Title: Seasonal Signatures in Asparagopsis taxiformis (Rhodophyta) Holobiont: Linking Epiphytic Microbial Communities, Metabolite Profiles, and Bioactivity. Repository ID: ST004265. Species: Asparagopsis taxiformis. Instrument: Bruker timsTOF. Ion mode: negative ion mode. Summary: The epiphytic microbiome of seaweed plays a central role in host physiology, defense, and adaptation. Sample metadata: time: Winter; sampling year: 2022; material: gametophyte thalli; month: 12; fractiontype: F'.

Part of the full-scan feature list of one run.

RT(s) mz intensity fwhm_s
291 591.6132 2.5e3 34
291 593.6115 2.0e3 28
291 114.8959 1.8e3 11
292 209.1550 4.6e3 10
292 253.1451 3.4e3 12
292 332.7192 3.3e3 18
292 116.8937 1.8e3 16
292 612.7372 1.8e3 14
294 496.6890 2.1e3 29
294 372.7548 1.9e3 14
294 392.7627 1.8e3 18
295 410.6880 2.4e3 26
295 589.6152 1.8e3 30
295 308.8411 1.0e3 6
297 310.8386 1.9e3 31
297 374.7528 1.9e3 13
298 150.0021 2.2e3 7
298 145.0146 2.0e3 57
298 390.7652 1.7e3 18
298 346.9149 1.2e3 6
300 344.9174 2.6e3 17
300 569.6241 2.3e3 13
300 567.6265 1.9e3 10
301 654.5949 3.6e3 9
301 648.6008 3.4e3 9
301 452.6625 2.3e3 6
301 404.7634 1.7e3 9
301 402.7652 1.5e3 7
302 380.8270 4.8e3 10
302 376.8308 4.8e3 10
302 676.5961 3.3e3 7
302 678.5941 2.6e3 10
304 402.8342 4.4e3 9
304 514.7453 3.4e3 10
304 516.7440 3.2e3 9
304 154.1239 2.2e3 7
305 103.0039 5.1e3 42
305 560.6022 5.0e3 12
305 370.7438 3.2e3 21
307 366.7479 3.7e3 18
307 340.7683 3.5e3 65
307 554.5966 3.0e3 46
307 294.6906 2.7e3 49
307 282.7357 2.5e3 50
307 299.0454 1.5e3 32
308 338.7701 3.8e3 69
308 388.6399 2.6e3 49
308 570.6091 2.3e3 41
308 490.5483 2.1e3 34
308 534.8254 2.1e3 17
308 568.6098 2.0e3 43
308 348.7769 1.7e3 34
308 342.7831 1.6e3 35
308 390.6377 1.6e3 31
308 342.7665 1.5e3 26
308 618.5926 1.3e3 19
310 552.5981 5.1e3 46
310 288.7303 2.9e3 40
310 516.7586 2.3e3 6
310 716.4463 1.8e3 25
310 386.6420 1.7e3 25
310 694.4406 1.6e3 15
310 572.6068 1.4e3 14
310 528.6661 1.1e3 17
311 550.5996 5.1e3 49
311 344.7808 4.2e3 58
311 532.8130 3.5e3 11
311 474.6061 3.3e3 27
311 712.4512 2.9e3 28
311 181.8426 2.7e3 69
311 335.0519 2.6e3 6
311 518.7585 2.3e3 8
311 160.9223 2.0e3 74
311 620.5899 1.3e3 11
311 858.3558 1.3e3 19
313 714.4490 3.2e3 26
313 530.8140 3.1e3 12
313 558.6736 2.5e3 17
313 492.5468 1.9e3 31
313 274.8214 1.7e3 26
313 856.3574 1.6e3 22
313 608.5135 1.5e3 19
313 276.8189 1.4e3 28
313 696.4387 1.4e3 15
315 616.5285 4.2e3 25
315 346.7789 3.9e3 57
315 450.6016 3.9e3 25
315 468.6120 3.3e3 27
315 556.6749 3.2e3 9
315 394.6804 2.5e3 30
315 758.3706 1.9e3 21
315 290.9528 1.5e3 6
315 176.8500 1.2e3 15
316 638.6151 4.2e3 9
316 554.6764 1.6e3 6
316 596.5189 1.3e3 18
318 229.8366 4.3e3 25
318 456.5955 3.8e3 24
318 436.6899 3.7e3 33
318 140.9195 3.5e3 63
